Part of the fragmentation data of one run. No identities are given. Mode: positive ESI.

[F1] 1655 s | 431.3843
95.0901 2
131.1617 2
149.1185 3
163.1453 8
173.1990 20
181.2213 2
191.1974 5
198.2439 3
209.2526 8
226.2203 7
227.1938 4
228.2726 15
244.1531 100
245.0449 5
385.8048 2

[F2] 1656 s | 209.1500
95.1303 8
109.1227 5
111.0747 3
125.1553 5
127.1091 3
131.1217 4
133.1218 3
135.0795 2
147.1599 4
149.1658 17
153.1154 5
163.1817 12
166.1907 4
167.1261 2
173.1806 54
174.0948 4
191.1833 100
192.2086 9

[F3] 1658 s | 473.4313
123.1666 7
147.0614 5
243.7939 4
261.3267 4
325.1995 5
363.2393 5
371.7382 6
399.6506 4
401.3888 5
414.9876 4
415.6975 14
417.3961 96
418.3677 17
437.6601 11
445.6809 6
454.7127 14
455.5476 100
456.4522 35

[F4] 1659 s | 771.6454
489.4429 29
630.8149 34
639.6763 14
643.6174 18
652.1481 17
658.7559 20
659.7994 71
666.6720 16
685.9382 14
692.8818 13
697.7839 26
711.7029 35
712.6458 16
713.6833 32
728.8729 14
739.7803 19
753.6532 100
754.6298 41

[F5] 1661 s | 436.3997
314.3053 13
391.4328 100
392.2898 3
418.5098 15

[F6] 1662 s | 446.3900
245.2975 7
276.3117 7
303.3295 9
320.3926 8
324.3761 14
331.3878 6
341.1952 7
346.4206 48
355.3731 12
373.4384 31
388.4801 25
390.3344 39
391.0968 7
401.4636 18
411.4764 15
429.4813 100
430.2441 78
431.4590 9

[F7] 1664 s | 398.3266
381.4664 100
382.1984 6

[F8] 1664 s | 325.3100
95.0855 31
97.1012 21
99.0804 10
109.1011 37
111.0804 11
111.1168 19
121.1011 16
123.1168 38
129.0908 23
137.1323 21
139.1116 10
149.1323 12
151.1479 10
157.1222 14
163.1479 10
269.1528 14
307.2982 17
325.3065 100

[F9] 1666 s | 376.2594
149.1523 4
221.0717 3
222.1835 4
235.1641 6
236.2240 9
250.2039 5
264.2356 4
278.2917 7
292.3315 8
293.3656 9
302.3539 5
306.3560 4
320.3817 4
340.4150 6
348.3442 4
357.3709 22
358.3814 100
359.3686 8

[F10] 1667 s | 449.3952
95.0856 2
109.1012 3
123.1168 3
127.0726 1
149.0593 2
225.1455 6
239.1976 5
279.2285 2
294.3152 69
295.3186 46
337.2706 23
351.3228 13
391.3545 4
393.2546 2
449.3962 100

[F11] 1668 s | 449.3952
225.1923 10
239.2679 7
296.2581 2
327.3191 2
337.3780 100
338.1817 4
347.3200 2
389.4499 6
391.4771 15
392.6783 4
393.3927 15
413.4760 10
417.5137 9
430.4943 4
431.5085 74
432.4989 4

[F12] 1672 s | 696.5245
171.1786 100
228.0775 13
413.4445 9
511.5813 8
581.3293 7
584.6616 7
595.6844 7
598.7494 7
611.3447 6
621.7693 6
633.8019 8
636.7733 17
638.6516 19
651.7500 7
661.7371 7
664.2809 7
678.7857 24
679.7003 53

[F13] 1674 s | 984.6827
199.1417 17
227.2275 100
227.9844 3
243.2445 3
271.2874 2
331.2812 6
359.3816 3
459.4633 3
487.4796 4
531.5443 3
575.5376 2
741.6619 3
769.7739 3
871.9983 4
923.8536 2
949.9545 4
966.2977 3
967.8215 56

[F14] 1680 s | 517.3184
251.2840 4
344.2219 4
377.3963 13
391.4163 13
404.4854 10
419.4730 5
433.4343 9
443.4090 4
457.5350 11
459.5541 15
461.4412 26
472.5537 8
473.5352 4
480.5515 6
482.4149 4
498.5995 18
499.6021 100
500.6806 8

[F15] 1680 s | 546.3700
414.5109 6
419.4161 7
458.8200 9
459.4253 67
461.2845 8
462.5334 6
472.5347 6
483.6538 7
486.8454 15
487.4863 21
489.4078 22
490.4793 19
500.8174 6
501.6503 32
510.7224 10
527.6414 57
528.5685 91
529.5161 100

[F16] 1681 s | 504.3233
291.0773 3
347.1406 22
403.2030 100
459.2651 14

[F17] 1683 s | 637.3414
165.0310 14
229.0983 2
239.0824 2
241.0619 8
297.1248 11
353.1874 97
525.2180 25
581.2802 99
637.3421 100

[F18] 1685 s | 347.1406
123.1612 4
165.1834 4
253.2508 2
291.2027 100
292.1516 6

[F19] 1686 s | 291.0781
124.1659 10
135.1595 9
137.1348 56
137.8233 12
147.1588 23
190.2065 9
197.1649 26
205.2627 33
206.0693 18
235.2673 22
245.2956 9
263.1059 100
274.2542 35

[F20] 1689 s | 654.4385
195.1784 12
196.2059 100
196.8067 16
542.7321 3
582.4577 10
583.2845 5
591.7849 3
594.6289 3
595.7200 5
596.7134 4
609.7420 4
619.7332 3
636.0083 2
636.6746 11
637.5599 51
645.8472 5

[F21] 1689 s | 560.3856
419.5086 100
420.3579 3
447.5384 4
459.5106 8
460.4821 7
461.4975 6
497.5559 6
501.5927 4
502.6031 6
503.5338 3
504.6564 7
514.6665 3
515.6141 9
524.5154 5
525.5507 4
541.6245 21
542.5800 43
543.5566 15

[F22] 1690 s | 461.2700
109.1010 3
123.0801 3
123.1169 3
149.0598 3
347.1331 3
348.1447 7
349.1465 9
404.2065 33
405.2088 100
443.3475 3
461.2654 22

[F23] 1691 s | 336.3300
97.1171 42
203.1036 20
206.1774 100
252.3026 32
264.7502 28
291.3566 14

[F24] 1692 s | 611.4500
133.0859 7
149.0446 12
199.1326 19
213.1480 19
221.0837 18
222.0849 12
239.0940 13
240.0957 6
281.0498 7
282.0513 7
285.0085 11
299.0617 13
300.0619 11
309.2783 45
355.0692 70
356.0698 100
376.3065 6
416.0351 11

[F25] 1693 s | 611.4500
355.1758 20
356.1766 30
357.0822 3
553.6151 4
571.0456 4
578.1482 3
579.6836 2
587.1647 7
593.7894 13
594.6093 100
595.5150 9

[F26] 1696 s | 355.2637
115.1089 9
176.2199 2
185.1994 3
238.7369 2
253.2917 10
267.3258 2
269.2719 14
271.3040 5
273.3224 4
299.3707 100
313.3134 7
338.3553 5

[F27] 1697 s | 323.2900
97.1266 4
109.0915 8
127.1467 3
135.1522 3
153.1554 4
155.1459 4
165.1541 12
183.1942 7
191.2224 3
197.1996 12
203.2397 3
211.2534 6
221.2238 12
225.2385 10
239.2621 16
267.2904 20
305.3696 100
306.2695 5

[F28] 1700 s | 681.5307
123.0411 4
133.0856 16
181.0827 5
184.0730 25
185.0764 7
186.0766 5
195.0989 4
253.1380 4
313.1597 8
376.2601 14
417.3700 6
475.4088 3
510.3687 67
533.4412 4
547.4772 4
549.4540 4
594.4261 100
649.4248 4

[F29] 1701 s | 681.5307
594.6373 100
595.6718 3
607.8335 2
621.8226 3
623.6981 3
649.7221 2
663.1051 3
663.7855 7
664.6956 3
673.2661 11

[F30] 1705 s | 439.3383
335.6631 13
382.4468 22
383.4322 100
397.4849 8

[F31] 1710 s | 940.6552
199.2223 44
227.2380 100
227.9859 4
331.3698 3
340.0930 5
359.3380 2
459.3165 3
487.5093 5
503.5277 4
531.5110 3
538.3487 2
565.5387 3
566.3291 76
567.3385 3
584.3088 7
741.8103 2
921.8708 2
923.6702 51

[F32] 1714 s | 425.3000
123.1165 2
140.1433 72
141.1467 40
142.1502 2
149.0597 2
177.1277 3
217.1584 2
325.2342 2
341.2473 8
369.2449 5
425.3045 100

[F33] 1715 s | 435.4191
95.1018 14
123.1531 37
151.1897 100
165.1584 27
193.2358 34
209.1783 9
247.2956 7
277.2839 10
305.3439 9
311.3537 14
321.3931 7
323.2766 16
325.3049 9
377.4671 16
379.4466 31
393.4617 10
403.4185 7
416.7227 23

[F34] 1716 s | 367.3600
109.1276 10
111.1491 5
123.0986 13
137.1451 7
149.1920 3
151.1673 8
165.1758 15
167.2121 2
179.1806 4
239.2814 2
255.2487 4
269.3122 2
279.3397 3
307.3550 7
309.3756 6
325.3945 4
349.4118 100
350.4013 8

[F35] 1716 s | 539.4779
282.2186 6
283.2757 7
284.1898 6
311.2812 9
451.5016 13
465.4624 8
479.4532 21
481.5811 22
483.3846 17
492.7746 8
493.5869 18
494.5441 40
504.7181 8
506.1305 33
507.3426 9
520.7021 11
521.6042 94
522.4102 100

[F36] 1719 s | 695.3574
102.1277 100
184.0733 3
425.1863 3
481.2484 13
499.2603 16
510.3669 2
511.3664 3
537.3118 22
555.3228 28
583.3171 10
593.3742 16
594.4282 3
595.4231 2
611.3849 13
639.3790 20

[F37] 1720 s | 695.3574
481.3287 4
537.4338 27
571.7015 3
583.6017 7
592.8946 3
593.5172 80
594.6173 26
595.6460 14
596.6244 4
597.6848 7
611.5955 5
621.5793 7
634.8051 3
635.7289 9
637.6740 5
638.6552 6
639.5581 100
677.4993 59

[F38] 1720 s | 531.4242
140.1069 26
265.1768 13
377.2577 2
377.3021 10
404.2765 11
419.2998 100
531.4254 51

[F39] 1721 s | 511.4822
339.2986 8
384.4039 9
385.3753 13
389.3843 6
423.4656 7
426.4971 7
437.4451 10
438.5187 15
455.3498 23
456.1975 6
466.5430 11
467.5410 5
473.5019 5
475.6847 7
479.5287 16
493.5865 100
494.5723 25
503.3763 6

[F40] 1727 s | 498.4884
395.4547 7
417.5082 12
434.3452 3
435.5107 100
436.3276 2
438.5391 2
440.4940 3
442.5056 3
452.8828 2
453.5044 17
463.4891 2
480.5462 13
481.4527 6

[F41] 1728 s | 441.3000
233.2397 4
367.3305 4
381.3844 4
385.3728 100
386.1896 5
395.4534 2
423.5029 18
424.4753 3

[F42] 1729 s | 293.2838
95.0856 12
97.0649 11
97.1013 15
107.0855 8
109.1012 20
111.1169 8
121.1011 9
123.1169 21
125.0961 14
137.1324 10
139.1118 5
149.1323 11
151.1482 6
167.1430 15
177.1639 5
191.1793 13
275.2734 12
293.2806 100

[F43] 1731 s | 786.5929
133.0859 10
184.0732 42
311.2943 100

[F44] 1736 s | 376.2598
220.2362 10
250.2701 100
293.2783 66
302.3733 19
320.3915 21
334.3903 16
359.4323 49

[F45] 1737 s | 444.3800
223.2555 6
318.3474 6
349.3867 3
354.4235 3
372.4369 2
381.4598 7
386.4690 20
387.3684 23
388.3457 100
389.2613 3
399.4622 9
400.4029 2
409.4875 5
425.7206 7
427.4590 21

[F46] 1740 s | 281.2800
95.0995 54
111.1418 57
137.1169 59
141.1664 19
151.1988 39
166.2033 14
167.1610 18
168.9759 24
181.2345 94
182.2236 76
183.1497 20
206.2321 50
207.2216 100
221.2650 46
235.2970 100
238.2970 67
245.2773 85
253.3172 16

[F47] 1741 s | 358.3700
83.0733 7
125.0685 16
171.8777 6
219.2680 19
219.9835 6
233.2908 5
246.3070 10
274.2870 9
284.3163 9
298.2832 30
299.2426 5
301.2402 8
302.3727 52
313.3721 36
314.3651 14
315.3055 6
327.9993 13
341.3101 100

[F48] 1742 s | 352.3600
111.1386 15
123.0845 4
125.0103 5
139.1539 6
170.2198 24
184.2342 41
199.1761 4
226.2734 73
240.2958 100
295.6978 7
297.1078 7
320.3245 4
333.8082 10
335.4007 48

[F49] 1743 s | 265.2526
95.1194 83
121.1038 66
139.1718 47
150.1964 21
154.1956 43
165.1620 65
165.9538 20
167.1252 75
181.1119 72
192.0558 18
201.1875 20
203.1760 20
219.1917 87
223.2021 100
224.1450 24
248.3093 96

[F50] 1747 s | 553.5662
423.4451 8
425.5007 6
479.5045 31
490.5952 16
493.5567 28
496.7832 13
497.4680 34
498.3345 24
507.7135 8
508.5940 21
509.7722 7
517.5829 20
518.6862 9
521.6700 17
534.8972 20
535.6565 100
536.6588 29
545.3196 8

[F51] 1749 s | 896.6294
227.2566 100
227.9713 15
331.3736 3
459.4802 5
487.5073 5
503.5084 2
531.5670 3
697.7179 2
711.7672 3
809.9341 2
837.7828 3
878.2250 2
879.0989 11
879.9105 47

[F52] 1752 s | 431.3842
131.1737 2
163.2043 9
175.1664 6
191.1942 5
193.1999 7
198.2406 11
211.2063 4
227.2808 15
244.2208 100
245.0417 5
273.3380 3
318.9104 3
321.0791 4
343.1996 4
375.3829 6
385.3940 4
386.4724 6
412.9113 2

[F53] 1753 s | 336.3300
97.1147 67
107.0848 13
133.1496 24
137.1584 20
138.1593 49
193.2029 12
224.2489 22
234.2967 100

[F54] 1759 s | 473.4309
123.0884 3
149.1465 2
209.2044 2
237.1813 5
329.3388 2
357.4163 2
361.3903 3
373.4481 2
375.4334 3
389.4788 3
415.5090 7
417.3742 100
418.3952 7
427.4937 5
428.5276 8
431.4082 2
445.5180 6
456.4839 17

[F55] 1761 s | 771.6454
370.6915 11
471.4268 16
630.8575 30
659.8246 52
673.8019 12
677.9288 13
683.8237 11
686.7859 13
711.7109 25
712.8551 29
713.7688 19
715.5406 10
726.8856 13
732.6334 10
739.7760 16
740.7909 10
753.7631 100
754.6704 12

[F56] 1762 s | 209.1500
107.0527 3
111.0993 5
125.1683 4
131.1134 2
133.1554 3
139.1516 2
147.1903 7
149.1218 15
153.1939 5
167.2029 5
174.2092 2
191.2164 100
192.1201 11

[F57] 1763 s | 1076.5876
285.2207 4
325.3000 4
341.3952 7
419.4876 4
475.4209 4
569.4910 4
609.5900 4
625.5779 15
741.6648 12
755.7163 5
759.6145 24
775.6127 7
909.7407 26
947.8739 6
1003.7675 9
1041.8871 22
1059.2544 11
1059.8761 100

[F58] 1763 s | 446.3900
123.8889 18
141.0934 22
149.0601 65
151.1485 26
208.1382 22
237.0547 25
245.1772 100
272.1102 29
273.1489 21
284.1252 22
311.7050 20
317.1756 44
324.2516 34
329.3579 77
358.0154 22
360.0230 31
368.8647 22
428.3583 88

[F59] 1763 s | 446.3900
245.2950 33
283.7317 7
328.6517 17
342.3261 6
343.4263 11
348.1801 10
360.4300 13
361.2853 6
371.8349 11
372.8629 16
382.7535 10
385.7632 7
388.7188 8
390.3699 27
410.6501 9
429.4673 68
430.3102 100
431.0925 8

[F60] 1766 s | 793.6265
359.4138 14
459.5104 20
493.4069 13
501.4926 11
523.4696 12
606.7896 11
608.7874 37
631.6633 11
681.6627 44
695.6738 13
706.1293 12
733.5189 30
734.1957 15
735.1678 15
736.0170 18
757.6438 41
775.6969 100
776.7434 57

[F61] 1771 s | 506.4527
239.2788 4
281.2961 21
282.2737 20
352.4235 3
393.4771 68
394.4196 100
395.0454 7
488.5876 5
490.5642 2

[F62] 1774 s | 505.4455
281.2986 25
393.4568 100
487.5544 3

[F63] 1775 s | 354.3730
123.1365 16
155.1293 4
175.1372 83
176.1185 4
266.2883 4
308.8246 7
312.3547 23
337.4057 100

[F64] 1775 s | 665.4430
184.0731 88
315.2276 50
337.9312 7
422.3245 9
475.4120 8
496.2704 25
497.2701 37
533.4557 23
534.4467 11
535.4535 22
552.3306 8
553.3328 30
591.4990 11
605.5156 31
609.3893 16
639.3219 7
646.5737 39
647.5759 100

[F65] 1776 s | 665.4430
184.1556 3
492.6990 3
533.4357 4
534.5575 5
535.6977 3
552.6941 5
553.5246 5
591.7604 5
604.8175 8
605.7480 19
606.8276 3
607.7196 12
608.6463 15
609.6362 40
620.7003 3
646.8238 100
647.8132 77
648.8943 4

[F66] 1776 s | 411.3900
123.0932 5
138.0815 16
140.1503 7
156.1911 17
217.0566 14
257.3012 8
282.3476 6
287.2391 4
289.3438 4
312.3828 10
351.4060 6
352.4304 5
355.4054 12
370.3222 7
378.4363 18
393.4723 41
395.4843 43
396.4670 100

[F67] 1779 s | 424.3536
152.9166 9
158.1484 9
237.2878 8
240.2485 13
266.3045 10
270.2753 10
302.3095 31
307.7540 10
311.3419 11
326.3737 9
360.6524 9
368.4407 100
380.6831 8
382.7824 9
383.4382 7

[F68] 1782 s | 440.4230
309.8747 4
320.2940 4
328.3049 4
338.4092 4
355.3812 9
356.4387 8
359.3723 4
366.6691 8
381.4412 5
383.3320 15
384.3971 34
385.2755 4
396.4891 8
398.4629 4
410.4936 5
423.5018 100
424.5134 8
425.6681 11

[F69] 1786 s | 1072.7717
99.0441 2
103.0388 2
109.1011 2
135.1167 3
181.1219 2
199.1326 14
213.1481 48
225.1480 15
309.2785 100
353.3045 2

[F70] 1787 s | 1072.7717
225.2353 5
309.3828 100
335.3937 7
357.3591 2
401.4739 3
441.4919 8
485.4997 4
683.5545 3
811.9916 2
992.0927 4
1009.0718 13
1023.3063 9
1024.0044 37
1041.1300 3

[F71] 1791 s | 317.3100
75.0950 27
93.0705 100
125.1317 3
149.1437 21
155.1955 7
163.8668 3
173.1473 5
192.0008 5
193.1042 4
215.2077 8
229.2886 4
244.2911 3
247.3120 10
257.3078 9
271.2938 3
287.3521 3

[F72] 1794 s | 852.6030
199.2155 65
199.9225 7
227.2775 100
228.0105 11
459.4314 5
503.4806 3
531.6308 3
653.5887 2
834.9064 11
835.8328 48

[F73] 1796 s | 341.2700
179.1346 17
181.2085 17
215.8640 31
268.2629 45
284.2607 22
299.3307 100
306.7596 17
321.6862 25

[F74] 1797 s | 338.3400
109.1426 88
111.0638 100
114.1062 64
135.1793 34
148.8837 36
169.1073 49
181.0659 59
222.1113 40
233.2796 47
241.1488 53
256.2043 53
269.7523 36
289.3321 35
294.3589 87
300.2722 33
308.2062 59
310.3297 87
313.8929 33

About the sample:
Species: Homo sapiens
Acquired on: LTQ Orbitrap Velos
Study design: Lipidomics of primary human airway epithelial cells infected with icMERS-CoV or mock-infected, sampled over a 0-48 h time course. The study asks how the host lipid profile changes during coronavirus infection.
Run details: treatment: icMERS-CoV infection; time: 24 h; material: primary human airway epithelial cells; method: lipidomics LC-MS/MS positive mode, HSS T3 column, LTQ Orbitrap Velos
Project: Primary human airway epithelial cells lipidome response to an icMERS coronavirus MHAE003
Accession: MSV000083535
